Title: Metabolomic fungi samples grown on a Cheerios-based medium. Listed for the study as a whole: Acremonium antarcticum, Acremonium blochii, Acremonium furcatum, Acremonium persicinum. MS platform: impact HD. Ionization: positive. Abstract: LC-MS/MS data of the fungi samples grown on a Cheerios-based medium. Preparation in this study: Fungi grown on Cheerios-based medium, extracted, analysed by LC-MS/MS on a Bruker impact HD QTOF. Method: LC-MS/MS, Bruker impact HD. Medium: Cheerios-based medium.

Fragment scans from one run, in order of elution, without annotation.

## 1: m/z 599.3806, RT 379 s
│ Mass │ RelativeIntensity │
│ 548.319 │ 25 │
│ 546.305 │ 25 │
│ 378.194 │ 24 │
│ 323.134 │ 16 │
│ 322.129 │ 100 │
│ 304.119 │ 44 │
│ 302.101 │ 21 │
│ 294.135 │ 33 │
│ 277.128 │ 18 │
│ 276.124 │ 86 │
│ 260.128 │ 15 │
│ 258.114 │ 13 │
│ 248.130 │ 20 │
│ 233.137 │ 16 │
│ 232.134 │ 88 │
│ 230.118 │ 68 │
│ 204.141 │ 12 │
│ 169.050 │ 19 │

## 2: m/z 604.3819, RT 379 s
│ Mass │ RelativeIntensity │
│ 604.382 │ 100 │
│ 602.366 │ 74 │
│ 548.319 │ 8 │
│ 547.307 │ 2 │
│ 546.303 │ 9 │

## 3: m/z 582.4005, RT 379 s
│ Mass │ RelativeIntensity │
│ 376.174 │ 9 │
│ 332.185 │ 13 │
│ 322.129 │ 17 │
│ 304.118 │ 16 │
│ 303.107 │ 14 │
│ 302.103 │ 58 │
│ 277.127 │ 10 │
│ 276.124 │ 51 │
│ 274.105 │ 13 │
│ 260.093 │ 12 │
│ 258.111 │ 9 │
│ 232.133 │ 40 │
│ 231.122 │ 17 │
│ 230.118 │ 100 │
│ 206.080 │ 10 │
│ 204.137 │ 9 │
│ 202.123 │ 9 │
│ 179.034 │ 28 │

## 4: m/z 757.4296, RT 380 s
│ Mass │ RelativeIntensity │
│ 755.420 │ 13 │
│ 388.223 │ 12 │
│ 387.215 │ 25 │
│ 385.195 │ 14 │
│ 371.216 │ 14 │
│ 370.207 │ 28 │
│ 369.205 │ 100 │
│ 209.079 │ 24 │
│ 197.080 │ 14 │
│ 195.101 │ 14 │
│ 191.178 │ 18 │
│ 190.170 │ 16 │
│ 189.165 │ 28 │
│ 184.073 │ 52 │
│ 179.034 │ 16 │
│ 137.057 │ 26 │
│ 135.118 │ 14 │
│ 123.042 │ 24 │

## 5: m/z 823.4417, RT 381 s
│ Mass │ RelativeIntensity │
│ 823.441 │ 39 │
│ 821.426 │ 8 │
│ 764.423 │ 11 │
│ 763.419 │ 20 │
│ 704.404 │ 18 │
│ 703.400 │ 26 │
│ 675.402 │ 9 │
│ 574.250 │ 8 │
│ 573.247 │ 16 │
│ 515.236 │ 8 │
│ 514.232 │ 34 │
│ 513.228 │ 100 │
│ 485.228 │ 10 │
│ 325.069 │ 8 │
│ 324.059 │ 8 │
│ 323.055 │ 42 │
│ 191.180 │ 36 │
│ 189.164 │ 18 │

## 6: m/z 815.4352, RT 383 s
│ Mass │ RelativeIntensity │
│ 388.220 │ 6 │
│ 387.217 │ 21 │
│ 371.214 │ 4 │
│ 370.210 │ 27 │
│ 369.206 │ 100 │
│ 351.196 │ 5 │
│ 273.112 │ 7 │
│ 221.082 │ 4 │
│ 207.065 │ 10 │
│ 191.178 │ 7 │
│ 190.171 │ 6 │
│ 189.164 │ 10 │
│ 179.034 │ 9 │
│ 163.148 │ 4 │
│ 121.101 │ 5 │

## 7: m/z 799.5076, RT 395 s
│ Mass │ RelativeIntensity │
│ 799.507 │ 100 │
│ 664.414 │ 5 │
│ 663.406 │ 15 │
│ 489.303 │ 5 │
│ 488.300 │ 19 │
│ 408.244 │ 6 │
│ 407.242 │ 30 │
│ 385.199 │ 2 │
│ 383.219 │ 2 │
│ 369.208 │ 4 │
│ 360.216 │ 3 │
│ 279.157 │ 10 │
│ 237.111 │ 2 │
│ 219.127 │ 2 │
│ 184.074 │ 2 │
│ 151.072 │ 3 │
│ 137.056 │ 2 │
│ 123.042 │ 2 │

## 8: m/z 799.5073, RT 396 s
│ Mass │ RelativeIntensity │
│ 799.508 │ 100 │
│ 664.411 │ 5 │
│ 663.405 │ 12 │
│ 490.302 │ 2 │
│ 489.300 │ 9 │
│ 488.299 │ 31 │
│ 409.247 │ 2 │
│ 408.244 │ 10 │
│ 407.241 │ 45 │
│ 383.223 │ 3 │
│ 369.203 │ 5 │
│ 360.214 │ 2 │
│ 279.157 │ 8 │
│ 219.123 │ 3 │
│ 184.074 │ 3 │
│ 151.073 │ 4 │
│ 137.057 │ 2 │
│ 123.040 │ 3 │

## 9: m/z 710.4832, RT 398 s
│ Mass │ RelativeIntensity │
│ 450.213 │ 20 │
│ 404.208 │ 27 │
│ 394.150 │ 30 │
│ 386.197 │ 44 │
│ 377.142 │ 20 │
│ 376.140 │ 100 │
│ 358.202 │ 18 │
│ 358.129 │ 29 │
│ 348.145 │ 70 │
│ 332.149 │ 21 │
│ 331.137 │ 23 │
│ 330.134 │ 98 │
│ 314.139 │ 23 │
│ 312.124 │ 28 │
│ 302.139 │ 73 │
│ 286.144 │ 44 │
│ 284.129 │ 73 │
│ 256.133 │ 19 │

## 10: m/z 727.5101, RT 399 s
│ Mass │ RelativeIntensity │
│ 676.404 │ 68 │
│ 674.389 │ 30 │
│ 506.277 │ 32 │
│ 450.215 │ 28 │
│ 404.207 │ 34 │
│ 394.150 │ 43 │
│ 386.196 │ 43 │
│ 377.143 │ 18 │
│ 376.139 │ 100 │
│ 358.128 │ 20 │
│ 349.148 │ 17 │
│ 348.145 │ 58 │
│ 332.147 │ 17 │
│ 330.133 │ 77 │
│ 312.123 │ 16 │
│ 302.140 │ 47 │
│ 286.144 │ 24 │
│ 284.128 │ 49 │

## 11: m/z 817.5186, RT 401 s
│ Mass │ RelativeIntensity │
│ 817.520 │ 100 │
│ 814.523 │ 5 │
│ 761.452 │ 3 │
│ 459.223 │ 2 │
│ 457.208 │ 3 │
│ 443.227 │ 4 │
│ 369.204 │ 5 │
│ 255.120 │ 5 │
│ 253.105 │ 3 │
│ 251.126 │ 5 │
│ 235.128 │ 4 │
│ 221.117 │ 3 │
│ 209.079 │ 4 │
│ 183.065 │ 2 │
│ 181.083 │ 3 │
│ 153.051 │ 2 │
│ 137.058 │ 3 │
│ 123.041 │ 6 │

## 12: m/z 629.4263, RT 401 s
│ Mass │ RelativeIntensity │
│ 379.212 │ 23 │
│ 351.217 │ 23 │
│ 329.158 │ 11 │
│ 323.150 │ 17 │
│ 305.139 │ 40 │
│ 278.149 │ 16 │
│ 277.144 │ 100 │
│ 263.129 │ 11 │
│ 249.149 │ 22 │
│ 249.075 │ 20 │
│ 221.081 │ 33 │
│ 204.075 │ 11 │
│ 203.070 │ 65 │
│ 195.099 │ 11 │
│ 181.084 │ 13 │
│ 175.074 │ 18 │
│ 161.060 │ 20 │
│ 123.042 │ 16 │
